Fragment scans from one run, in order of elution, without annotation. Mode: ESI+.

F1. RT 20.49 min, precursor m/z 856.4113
110.0707  565; 265.0829  663; 340.2260  522; 344.1771  587; 424.2014  674; 498.2674  500; 499.2726  587; 511.3198  587; 566.9727  1000; 601.3221  533;
620.2201  511; 697.4587  565; 751.0983  500; 793.4155  793

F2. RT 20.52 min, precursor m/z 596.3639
95.0800  80; 121.0992  67; 277.2162  59; 295.2319  82; 317.2401  71; 327.2392  64; 345.2421  320; 346.2394  107; 363.2499  727; 364.2562  171;
381.2616  1000; 382.2670  233; 399.2751  398; 400.2736  122

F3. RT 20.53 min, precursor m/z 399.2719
95.0838  255; 98.0922  155; 105.0666  215; 111.0462  184; 121.0956  265; 128.0464  310; 133.0956  226; 283.2554  1000; 284.1365  144; 341.2547  152;
363.2439  635; 365.2393  189; 381.2590  627; 397.3239  163

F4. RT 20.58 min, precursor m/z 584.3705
97.0248  100; 270.0939  75; 282.1544  87; 283.1028  95; 327.2404  70; 347.1756  74; 357.2063  101; 369.2667  354; 370.2755  111; 381.2539  72;
387.2772  1000; 388.2734  276; 536.3974  77; 582.3552  122

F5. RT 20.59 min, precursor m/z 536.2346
95.0115  111; 264.0518  107; 278.1306  139; 282.0691  166; 295.0940  117; 301.1877  117; 314.1321  305; 324.8466  111; 400.1882  198; 438.1625  490;
442.3040  113; 533.3495  139; 534.3141  211; 536.2383  1000

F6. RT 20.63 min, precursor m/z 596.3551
97.0343  100; 121.1100  94; 279.2183  114; 295.2243  157; 317.2531  139; 325.2747  115; 345.2309  146; 363.2533  576; 364.2571  219; 381.2646  1000;
382.2695  245; 399.2749  537; 400.2649  243; 594.3637  126

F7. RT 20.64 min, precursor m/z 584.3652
97.0202  303; 119.1053  139; 265.1889  164; 295.1768  207; 303.1913  134; 326.1461  130; 369.2559  447; 370.2576  128; 371.2445  148; 387.2722  1000;
388.2807  301; 548.4088  155; 553.2720  130; 569.3682  148

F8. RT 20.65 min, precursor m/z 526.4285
91.0513  15; 107.0847  13; 109.0975  24; 112.0886  23; 116.0654  18; 339.2832  13; 395.3233  24; 413.3461  141; 414.3497  29; 424.2453  14;
493.2473  20; 510.2697  15; 524.2876  23; 526.4311  1000

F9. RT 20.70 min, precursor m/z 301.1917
117.0653  56; 135.0922  88; 148.0914  65; 157.0288  48; 255.1007  62; 267.1875  59; 270.1494  49; 271.1431  245; 283.2573  50; 285.1649  122;
286.1523  121; 288.0677  50; 299.1723  70; 301.1887  1000

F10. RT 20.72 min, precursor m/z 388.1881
91.0498  94; 128.0469  676; 129.0569  107; 146.0571  1000; 179.0828  92; 267.0919  69; 289.2342  80; 296.1289  83; 342.1642  73; 352.1546  206;
370.1722  403; 371.1894  103; 372.2166  118; 386.2346  72

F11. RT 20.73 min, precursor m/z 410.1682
105.0666  68; 107.0810  73; 113.0799  79; 135.1157  78; 265.1185  335; 266.1153  79; 268.1721  68; 351.1653  82; 371.1714  153; 391.1590  98;
393.2781  87; 408.1541  76; 408.2688  141; 410.1739  1000

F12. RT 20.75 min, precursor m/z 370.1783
105.0694  1000; 109.0590  639; 111.0259  526; 119.0823  804; 121.0944  928; 258.9911  495; 286.2366  557; 302.2470  495; 303.2324  681; 322.0702  505;
335.2166  938; 338.1915  495; 339.1437  495; 355.2019  958

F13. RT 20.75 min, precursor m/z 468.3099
147.1218  85; 275.1907  88; 325.2632  123; 327.2443  1000; 328.2495  177; 345.2421  358; 395.2805  102; 403.1376  105; 413.2224  104; 431.1265  128;
432.1613  188; 445.9342  111; 451.2798  90; 453.2869  87

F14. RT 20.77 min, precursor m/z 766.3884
101.0525  457; 341.1645  480; 359.1729  686; 373.1805  926; 410.1630  463; 459.2254  806; 466.2651  463; 477.2227  589; 559.2704  1000; 577.2851  497;
663.3161  731; 749.3492  497; 763.4718  680; 764.4683  618

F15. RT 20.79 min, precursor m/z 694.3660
101.0567  956; 273.1331  458; 302.1620  366; 369.1949  410; 373.1888  762; 374.1854  445; 388.1922  379; 453.2937  392; 473.2285  833; 491.2651  471;
591.2984  723; 675.4436  516; 677.3412  524; 692.5198  1000

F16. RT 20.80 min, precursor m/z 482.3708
109.0971  338; 115.0728  793; 117.0938  444; 119.0831  313; 157.1238  515; 274.1353  278; 333.2389  273; 344.1982  354; 348.1159  273; 427.3240  530;
435.3004  338; 465.3304  1000; 474.1057  313; 480.3103  283

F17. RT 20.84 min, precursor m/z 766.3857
101.0615  567; 287.1473  516; 341.1446  480; 355.1631  462; 359.1645  1000; 373.1881  668; 377.1938  473; 391.2061  404; 459.2281  928; 559.2768  477;
563.2553  419; 664.3130  509; 731.3458  552; 766.3950  993

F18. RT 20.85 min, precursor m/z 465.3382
93.0625  183; 110.0657  196; 115.0714  253; 119.0802  189; 272.0872  199; 325.2744  1000; 326.2744  381; 351.0897  240; 353.2623  173; 377.2327  170;
431.2770  260; 432.3184  183; 449.1410  186; 463.2703  228

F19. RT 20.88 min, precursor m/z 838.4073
273.1456  548; 345.1576  1000; 346.1542  426; 359.1799  432; 363.1596  465; 374.1813  652; 409.3038  387; 445.2196  548; 449.1953  516; 451.1703  426;
479.2236  394; 546.2506  562; 632.3282  471; 704.3555  394

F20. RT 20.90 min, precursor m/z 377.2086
105.0683  442; 153.0642  354; 268.2191  367; 270.1861  326; 273.1890  333; 274.1678  354; 288.1244  374; 316.1347  326; 319.1583  714; 344.1554  476;
359.2152  1000; 360.1918  333; 361.1579  490; 375.1772  354

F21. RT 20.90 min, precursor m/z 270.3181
91.0470  47; 104.0520  32; 105.0595  63; 111.0396  43; 119.0821  125; 121.0781  39; 129.0643  43; 130.0556  46; 226.0277  16; 259.2213  16;
270.3164  1000

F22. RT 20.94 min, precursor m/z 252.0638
95.0571  409; 115.0601  697; 116.0484  364; 117.0493  167; 133.0477  576; 137.0339  728; 138.9920  576; 140.0481  1000; 216.7500  334

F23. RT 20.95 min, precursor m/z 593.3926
106.0629  471; 107.1014  428; 124.0731  428; 125.0749  507; 126.0878  377; 269.1190  377; 311.2017  573; 321.2344  413; 365.2335  862; 366.2456  471;
381.2728  1000; 568.2355  384; 578.3419  420; 591.3264  689

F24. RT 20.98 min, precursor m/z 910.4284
102.0584  532; 317.1078  646; 381.1970  570; 419.0790  658; 471.1996  570; 485.2407  620; 492.2023  519; 529.3998  658; 601.3389  1000; 683.0256  519;
695.4205  519; 697.4124  595; 817.2076  557; 895.5502  671

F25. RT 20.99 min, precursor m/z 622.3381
101.0555  1000; 105.0612  175; 287.1438  544; 301.1651  482; 307.2589  181; 353.2757  257; 369.2565  181; 387.2054  396; 393.1531  327; 405.2119  228;
459.3106  181; 505.2492  301; 619.4142  190; 620.3740  230

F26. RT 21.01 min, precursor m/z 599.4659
108.0462  47; 136.0704  46; 284.1526  45; 300.1137  43; 325.3561  44; 341.0878  48; 351.2073  52; 358.1700  41; 371.2121  41; 421.3371  56;
544.2918  66; 581.4252  42; 597.3354  93; 599.4643  1000

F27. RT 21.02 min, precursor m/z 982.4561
262.0079  316; 290.1653  310; 328.1392  607; 365.2053  361; 367.1332  949; 432.1997  342; 519.2176  335; 539.2043  646; 603.2455  335; 708.3362  456;
797.3125  443; 880.3788  354; 965.4144  392; 982.4437  1000

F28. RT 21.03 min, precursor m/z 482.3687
97.0617  288; 99.0767  533; 115.0717  704; 117.0965  198; 147.0811  66; 157.1230  649; 273.1996  222; 291.2177  133; 309.2264  116; 349.2520  80;
463.2790  70; 465.3438  1000; 466.3470  165; 482.3701  258

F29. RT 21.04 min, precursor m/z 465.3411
91.0533  251; 106.0590  333; 109.0874  285; 115.0736  507; 271.0687  416; 317.1000  280; 323.2470  362; 325.2639  1000; 341.2773  493; 367.2531  290;
431.3160  386; 445.3158  295; 449.2856  348; 463.2435  753

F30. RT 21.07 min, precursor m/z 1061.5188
110.0955  184; 395.1974  146; 407.2819  165; 408.2211  172; 426.2271  383; 428.2481  448; 452.2516  1000; 453.2662  156; 454.2757  286; 745.3899  175;
835.4315  200; 997.5024  274; 999.5134  162; 1061.5199  809

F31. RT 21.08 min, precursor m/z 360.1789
95.0877  99; 105.0778  90; 256.0915  46; 258.1060  48; 276.1720  52; 285.9839  60; 286.1531  78; 315.1546  49; 328.1522  1000; 329.1537  243;
330.1600  47; 342.0891  47; 343.2337  119; 346.1622  234

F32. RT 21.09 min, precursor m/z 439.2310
105.0656  190; 109.0995  317; 280.1443  1000; 308.1422  534; 340.2356  199; 353.0418  160; 360.2527  160; 367.3142  186; 384.3098  164; 387.3019  197;
396.2882  166; 405.2662  217; 423.2492  151; 437.2804  328

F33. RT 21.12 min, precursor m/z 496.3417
93.0636  144; 113.0261  153; 116.0595  153; 130.0405  1000; 281.0912  131; 305.2442  131; 330.1659  131; 382.2069  136; 395.2018  134; 399.3016  264;
432.2579  142; 441.3352  155; 459.2599  163; 494.2458  183

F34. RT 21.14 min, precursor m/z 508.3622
106.0703  648; 194.8072  693; 263.1186  625; 264.0972  614; 299.2646  580; 315.1297  648; 339.1786  807; 343.2272  602; 381.2055  523; 385.2579  1000;
411.0979  580; 445.2001  636; 455.3464  523; 473.3078  545

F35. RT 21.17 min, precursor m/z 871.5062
119.0718  480; 292.0537  460; 310.1247  590; 310.2585  760; 350.2759  600; 367.3027  1000; 383.3162  570; 384.3340  860; 404.1871  540; 405.2377  570;
421.3146  670; 497.3616  800; 513.3195  570; 515.2416  620

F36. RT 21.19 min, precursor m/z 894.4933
110.0532  719; 339.3286  772; 364.2334  772; 399.0625  719; 407.1781  719; 425.2736  754; 459.3238  1000; 461.1471  790; 462.5090  754; 467.2876  754;
483.2110  737; 529.3356  754; 750.2662  754; 814.4879  754

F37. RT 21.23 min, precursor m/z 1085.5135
387.2363  119; 450.2330  191; 476.2544  129; 517.2731  121; 518.2848  73; 561.2626  95; 562.2465  64; 691.3237  90; 813.4700  467; 814.4757  251;
815.4719  89; 877.4611  80; 878.4802  63; 1085.5105  1000

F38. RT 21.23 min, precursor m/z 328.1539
105.0460  191; 107.0883  271; 119.0870  208; 145.0841  178; 149.0907  259; 160.0936  191; 255.0859  186; 271.2502  360; 278.1269  182; 293.2144  225;
295.2210  1000; 297.2993  212; 310.2900  267; 312.1700  259

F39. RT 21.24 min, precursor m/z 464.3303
95.0426  268; 105.0669  394; 147.0919  233; 291.1993  251; 300.0973  240; 325.2707  1000; 334.1878  199; 347.2453  192; 353.1960  261; 381.2449  286;
427.2110  265; 429.3161  219; 445.2131  313; 462.3407  558

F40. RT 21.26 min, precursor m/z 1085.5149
387.2370  85; 404.1845  62; 450.2325  239; 476.2517  180; 501.2449  56; 502.2423  61; 517.2749  136; 561.2568  115; 691.3217  58; 813.4722  659;
814.4774  201; 815.4817  71; 877.4708  141; 1085.5127  1000

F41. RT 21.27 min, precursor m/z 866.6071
383.1106  811; 388.9841  776; 400.1860  879; 411.2560  845; 428.1901  828; 438.9175  828; 440.2935  776; 441.2955  1000; 449.2724  776; 487.2790  776;
496.2335  828; 538.4962  793; 574.3184  793; 866.5977  983

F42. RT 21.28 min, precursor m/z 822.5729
280.1351  132; 303.2063  138; 314.1420  130; 315.1338  135; 428.1893  161; 440.2647  130; 451.1977  177; 458.1450  132; 464.2380  218; 496.2063  148;
502.1491  138; 805.5388  343; 806.5939  158; 822.5778  1000

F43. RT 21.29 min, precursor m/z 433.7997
105.0653  245; 130.0463  577; 143.0866  245; 274.0281  280; 286.0154  236; 291.1921  659; 295.2361  280; 296.2964  1000; 297.2885  677; 302.1243  245;
397.3011  314; 418.2837  297; 431.3954  245; 432.2370  467

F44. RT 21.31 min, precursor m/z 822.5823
254.1024  477; 327.2376  469; 353.2116  559; 354.1455  586; 408.3389  487; 450.7887  477; 476.1047  487; 577.2964  523; 578.2075  469; 646.3368  703;
702.4190  477; 805.5517  775; 806.5382  1000; 807.5817  784

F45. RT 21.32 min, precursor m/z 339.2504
95.9663  66; 110.0554  78; 115.0611  60; 120.0812  65; 171.1028  63; 269.2139  86; 277.1539  59; 284.1717  89; 296.2952  83; 312.1151  64;
321.1838  63; 324.3341  61; 337.2400  379; 339.2514  1000

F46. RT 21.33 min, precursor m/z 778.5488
144.0955  50; 250.0411  48; 267.1057  48; 288.1917  48; 339.2597  81; 357.0696  50; 415.1365  76; 445.2544  69; 473.2806  51; 635.3801  49;
761.5287  162; 762.5203  99; 763.5356  65; 778.5458  1000

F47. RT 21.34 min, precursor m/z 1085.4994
339.2379  140; 450.2350  347; 476.2348  174; 477.2440  87; 501.2555  92; 517.2789  185; 528.2748  78; 575.5064  89; 619.2975  84; 773.3026  86;
813.4642  352; 814.4780  325; 877.5084  104; 1085.5071  1000

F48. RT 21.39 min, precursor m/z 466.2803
95.0621  156; 98.9788  247; 109.0593  156; 118.1032  159; 133.1047  147; 156.0761  171; 290.1533  168; 299.2692  144; 304.1925  147; 325.2717  1000;
326.2717  232; 368.2510  159; 411.2608  179; 464.2421  388

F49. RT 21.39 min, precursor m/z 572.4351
118.0825  233; 295.0569  241; 315.1925  669; 329.1516  284; 331.1746  284; 333.1984  508; 353.1912  250; 357.3142  271; 518.2675  335; 553.4312  623;
554.4310  330; 555.4169  237; 570.3019  330; 572.4366  1000

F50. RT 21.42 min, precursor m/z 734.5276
309.1921  52; 323.1576  53; 335.1518  52; 349.2600  57; 417.2020  62; 419.2098  55; 421.1973  138; 457.3228  58; 715.4912  65; 717.4987  442;
718.4953  158; 731.3857  62; 732.5302  334; 734.5272  1000

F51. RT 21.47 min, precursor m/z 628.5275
105.0688  32; 118.0825  96; 154.0884  34; 270.0327  112; 271.1060  37; 299.1080  35; 351.1478  35; 371.1111  31; 382.1525  57; 385.1950  42;
484.2867  34; 593.3831  31; 626.3257  38; 628.5233  1000

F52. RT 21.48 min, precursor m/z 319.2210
91.0459  57; 105.0624  139; 109.0504  92; 111.0388  85; 119.0821  170; 121.0839  70; 135.1111  60; 259.1152  60; 261.1206  66; 275.1906  66;
279.1508  69; 302.2381  102; 317.1871  86; 319.2184  1000

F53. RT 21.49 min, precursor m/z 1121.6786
322.1412  79; 353.2824  50; 378.2956  43; 379.3144  45; 395.3337  92; 508.1953  44; 635.2858  41; 644.3367  51; 648.2621  43; 686.3608  42;
751.4000  44; 1119.5021  47; 1119.6531  57; 1121.6648  1000

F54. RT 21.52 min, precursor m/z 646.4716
105.0648  226; 109.0939  138; 119.0808  147; 259.1234  122; 319.2301  198; 351.2173  145; 380.2030  171; 401.2060  194; 452.2895  155; 503.3060  141;
629.4283  499; 630.4741  171; 644.3595  124; 646.4812  1000

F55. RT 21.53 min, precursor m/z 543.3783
103.0435  263; 145.0433  272; 166.1103  249; 218.8396  263; 292.0625  310; 317.1603  268; 376.2628  343; 399.1402  305; 420.1307  249; 427.3249  324;
503.1527  268; 507.3506  357; 509.3134  268; 541.2791  1000

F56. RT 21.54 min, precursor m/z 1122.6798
110.0920  655; 308.0812  701; 357.1241  598; 386.1138  678; 392.2245  586; 395.3095  943; 399.1946  1000; 476.2375  955; 631.2670  759; 647.3234  598;
670.3697  598; 699.3626  621; 991.7391  609; 1104.4109  621

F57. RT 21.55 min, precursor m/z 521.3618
105.0667  120; 176.1022  94; 270.0791  302; 282.0638  91; 288.0837  1000; 289.0781  143; 300.0907  108; 312.1163  237; 328.1352  88; 330.1367  207;
344.0711  103; 404.1310  94; 503.3151  146; 519.3565  201

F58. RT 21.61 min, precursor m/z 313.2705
86.0577  769; 109.1003  865; 110.0585  942; 111.1013  1000; 116.0518  577; 131.0787  750; 140.0570  596; 158.9577  712; 169.0645  712; 254.0689  712;
277.1953  615; 278.1262  731; 297.1293  615; 311.3086  596

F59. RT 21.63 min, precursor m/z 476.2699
120.0768  71; 313.2733  618; 343.1824  69; 390.1508  77; 397.2651  77; 415.2517  73; 416.2415  75; 421.2986  80; 433.2312  1000; 434.2308  263;
442.2763  94; 474.2220  75; 474.3577  192; 476.2661  460

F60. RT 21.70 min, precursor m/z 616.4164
103.0315  100; 309.1456  183; 319.2151  195; 367.1854  329; 425.2198  134; 473.2557  122; 483.2596  193; 541.2982  105; 542.3084  98; 597.3382  93;
598.4714  97; 599.3951  330; 614.4778  187; 616.4194  1000

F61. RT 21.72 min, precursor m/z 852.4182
155.1029  308; 287.1415  481; 335.1745  314; 380.2622  327; 396.1089  404; 411.3534  308; 446.2047  378; 460.2129  1000; 465.2155  365; 474.2282  378;
481.3442  321; 491.2601  545; 527.2746  487; 660.3693  333

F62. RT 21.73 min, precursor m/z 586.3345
114.0487  54; 122.0579  57; 123.1144  52; 313.2730  685; 314.2746  145; 340.1798  50; 454.2802  53; 514.2987  220; 515.2908  138; 516.2945  55;
532.2975  1000; 532.4796  66; 533.3002  274; 550.3153  96

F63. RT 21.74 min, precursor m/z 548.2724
105.0652  96; 155.0631  97; 281.1332  100; 308.0859  113; 334.1721  286; 341.1535  197; 345.1639  158; 404.2401  111; 438.2391  97; 466.2335  1000;
467.2386  522; 484.2391  363; 531.2298  148; 545.3669  112

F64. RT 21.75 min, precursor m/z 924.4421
105.0335  678; 130.0377  949; 296.2891  712; 359.1902  712; 361.1674  796; 375.1409  813; 412.2008  780; 421.1808  678; 421.3384  1000; 439.1580  796;
467.1775  695; 519.1893  678; 604.3168  746; 618.3450  712

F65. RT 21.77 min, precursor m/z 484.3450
103.0405  1000; 104.0466  293; 295.1784  675; 298.2234  393; 310.1408  592; 341.2513  476; 391.1548  293; 395.2781  278; 407.2968  278; 433.3004  293;
466.3444  345; 467.0792  314; 467.3111  858; 482.2058  304

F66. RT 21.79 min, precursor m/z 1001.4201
367.1301  109; 385.1615  146; 453.1608  142; 454.1544  97; 468.2979  101; 471.1737  176; 505.2616  104; 539.2082  97; 596.2946  123; 625.2514  126;
639.2590  246; 644.2656  137; 657.2741  123; 1001.4263  1000

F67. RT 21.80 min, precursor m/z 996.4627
131.0632  192; 281.0893  185; 373.1185  330; 381.2694  177; 399.1787  261; 410.1716  188; 467.1604  185; 553.2234  420; 571.2465  185; 594.2174  192;
601.2551  177; 980.4308  239; 980.6185  192; 996.4688  1000

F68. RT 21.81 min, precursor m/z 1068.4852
155.0759  100; 345.1602  62; 367.1311  101; 453.1635  161; 517.2051  106; 539.2042  89; 542.1883  54; 557.2241  107; 643.2342  75; 661.3226  55;
711.2694  76; 729.2871  87; 1052.4923  71; 1068.4781  1000

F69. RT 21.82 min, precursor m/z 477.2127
324.0840  35; 329.1144  38; 405.1377  79; 406.1403  38; 420.1383  72; 421.1463  49; 422.1533  39; 433.2444  32; 434.1906  47; 437.1114  82;
437.2617  31; 458.3017  45; 475.3333  37; 477.2145  1000

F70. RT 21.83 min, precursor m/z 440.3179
103.0380  496; 119.0435  445; 267.0748  479; 297.1492  949; 315.2497  470; 324.0898  581; 327.2496  445; 343.2401  641; 366.1240  462; 367.2087  547;
387.2509  521; 403.2577  906; 438.2525  1000; 440.3187  949

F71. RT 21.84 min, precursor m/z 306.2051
91.0500  1000; 103.0386  182; 105.0627  252; 109.0732  144; 133.0939  252; 168.0680  141; 269.2005  188; 272.1969  137; 278.1819  144; 287.2147  243;
289.1983  195; 291.0687  137; 291.2486  406; 304.2901  208

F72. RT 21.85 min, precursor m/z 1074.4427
367.1216  274; 385.1600  120; 453.1852  198; 471.1756  131; 539.2075  294; 540.2010  121; 563.2592  86; 625.2574  155; 711.2910  100; 712.2878  88;
797.3196  134; 815.3231  135; 936.3976  84; 1074.4348  1000

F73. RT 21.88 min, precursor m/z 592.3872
107.0905  29; 133.0988  40; 141.0700  25; 324.0801  25; 333.1415  30; 342.2768  29; 349.1486  35; 371.2541  26; 424.1903  23; 457.2990  24;
524.3184  31; 555.9264  23; 590.3616  62; 592.3896  1000

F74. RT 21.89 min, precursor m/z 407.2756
105.0727  210; 143.0883  206; 258.2224  218; 271.1319  210; 277.1353  202; 279.1832  194; 283.2421  181; 292.1734  230; 297.2212  181; 311.2274  548;
329.2567  1000; 341.2411  226; 345.2846  194; 405.2477  198

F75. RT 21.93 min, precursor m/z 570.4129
91.0490  363; 100.0752  358; 110.0603  389; 273.1404  463; 291.1855  784; 371.2276  405; 425.3424  358; 426.3209  1000; 517.2679  384; 534.3796  858;
535.3704  605; 540.4396  521; 552.3882  742; 568.3143  479

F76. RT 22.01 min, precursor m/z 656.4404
301.1330  423; 309.1984  491; 311.1514  309; 371.2306  573; 378.1621  327; 379.1776  418; 415.2728  350; 503.3032  441; 520.3242  504; 600.4073  318;
601.3423  341; 608.4340  300; 654.4000  527; 656.4328  1000

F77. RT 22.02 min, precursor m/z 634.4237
101.0568  839; 317.2263  693; 323.1155  1000; 327.2106  621; 347.1501  562; 401.2103  643; 459.2600  555; 503.3098  737; 521.3427  649; 613.4756  701;
619.3071  547; 631.4755  569; 632.2648  525; 632.4753  759

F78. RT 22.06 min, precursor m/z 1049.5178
110.0942  130; 314.1339  171; 383.2019  189; 408.2206  96; 414.2351  612; 415.2400  138; 440.2524  980; 441.2563  236; 479.2617  86; 839.4478  138;
985.5247  363; 986.5125  276; 987.5217  127; 1049.5183  1000

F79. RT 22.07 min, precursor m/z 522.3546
122.0477  78; 270.0730  332; 288.0820  1000; 312.1118  99; 315.1512  73; 344.0717  90; 372.1590  77; 404.1304  122; 439.3167  81; 479.2874  129;
502.3434  81; 519.3666  108; 520.1905  330; 522.3619  302

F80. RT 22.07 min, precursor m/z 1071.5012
387.2440  111; 436.2166  163; 462.2317  113; 463.2495  100; 503.2596  171; 522.3489  60; 547.2476  90; 799.4648  361; 800.4720  272; 801.4629  70;
843.4271  76; 863.4284  102; 1007.5005  102; 1071.4926  1000

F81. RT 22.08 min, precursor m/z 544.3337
105.0743  62; 119.0708  59; 133.0870  81; 292.0583  70; 301.1336  56; 311.2072  54; 371.2163  65; 415.2625  61; 426.1060  48; 511.4750  48;
541.3075  67; 542.1600  138; 542.4011  89; 544.3382  1000

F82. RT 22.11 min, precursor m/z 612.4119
273.2240  374; 317.2596  369; 339.2873  461; 344.2309  432; 371.2262  422; 388.2471  583; 413.2862  641; 415.2523  685; 459.2548  359; 503.2960  1000;
541.3008  359; 547.3249  796; 569.3217  427; 610.2595  602

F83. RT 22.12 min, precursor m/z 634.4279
105.0367  605; 265.1607  843; 300.2058  709; 322.2178  739; 327.2213  597; 432.2859  686; 476.2858  642; 520.3320  1000; 564.3522  642; 565.3503  612;
591.3396  612; 608.3841  657; 609.3717  597; 617.4230  664

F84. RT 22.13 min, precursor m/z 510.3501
93.0851  514; 132.0648  1000; 171.1179  438; 283.1518  495; 330.2128  457; 331.1693  457; 342.3294  524; 344.3097  457; 347.1844  438; 455.3259  552;
477.2612  543; 481.2726  609; 493.3174  505; 508.2571  657

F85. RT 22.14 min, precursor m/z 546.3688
133.0789  261; 285.1314  229; 289.0859  263; 291.1865  237; 295.1102  210; 331.1292  167; 371.2329  298; 392.1736  175; 415.2494  250; 460.2810  204;
509.2491  183; 544.2037  204; 544.3365  1000; 546.3713  196

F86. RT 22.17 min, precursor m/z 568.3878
91.0492  418; 133.0835  729; 154.0839  535; 273.2121  406; 353.2195  441; 371.2238  782; 417.2624  365; 432.2651  388; 459.2714  341; 473.2938  365;
552.4202  459; 553.4200  1000; 566.2581  353; 566.3755  371

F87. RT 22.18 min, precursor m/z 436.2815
103.0580  141; 115.0490  153; 151.0267  129; 167.1222  120; 269.0042  1000; 269.1804  158; 280.1394  146; 382.2793  120; 394.0653  278; 401.2499  198;
402.3170  129; 403.3091  146; 419.2687  191; 427.2441  162

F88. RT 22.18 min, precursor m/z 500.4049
100.0757  92; 154.0886  144; 262.1704  348; 282.2627  99; 355.3278  201; 356.3163  751; 357.3171  230; 373.3421  214; 437.2013  253; 482.3986  1000;
483.3878  428; 484.3880  178; 498.2507  396; 500.4047  850

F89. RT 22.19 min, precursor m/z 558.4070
91.0499  94; 109.0936  108; 130.0392  98; 284.1498  105; 330.1667  81; 416.2974  86; 498.2442  179; 530.3700  127; 540.3361  171; 541.3347  164;
542.2667  83; 555.3348  280; 556.3541  201; 558.4109  1000

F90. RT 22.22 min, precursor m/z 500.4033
110.0584  93; 126.0877  63; 154.0867  139; 262.1731  161; 282.2726  133; 312.2852  95; 356.3105  661; 357.3177  201; 373.3439  135; 482.3892  1000;
483.3846  432; 484.3907  61; 498.2566  233; 500.4014  927

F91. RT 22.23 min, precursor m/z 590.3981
283.1690  322; 309.1932  341; 317.2533  331; 327.1982  1000; 344.2674  284; 353.2028  291; 371.2213  666; 388.2443  400; 432.2737  309; 459.2793  616;
476.3164  378; 503.3110  706; 547.3244  275; 588.4517  291

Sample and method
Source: Bacteria (unidentified marine isolate)
Acquired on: micrOTOF-Q II
Preparation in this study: Cultures in A1 liquid medium extracted with ethyl acetate; reverse phase C18 LC-MS on micrOTOF-Q II, electrospray positive mode.
This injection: material: bacterial culture extract; method: C18 reverse phase, ESI positive, micrOTOF-Q II; extract: ethyl acetate; insecticidal activity class: C; medium: A1 liquid medium
Data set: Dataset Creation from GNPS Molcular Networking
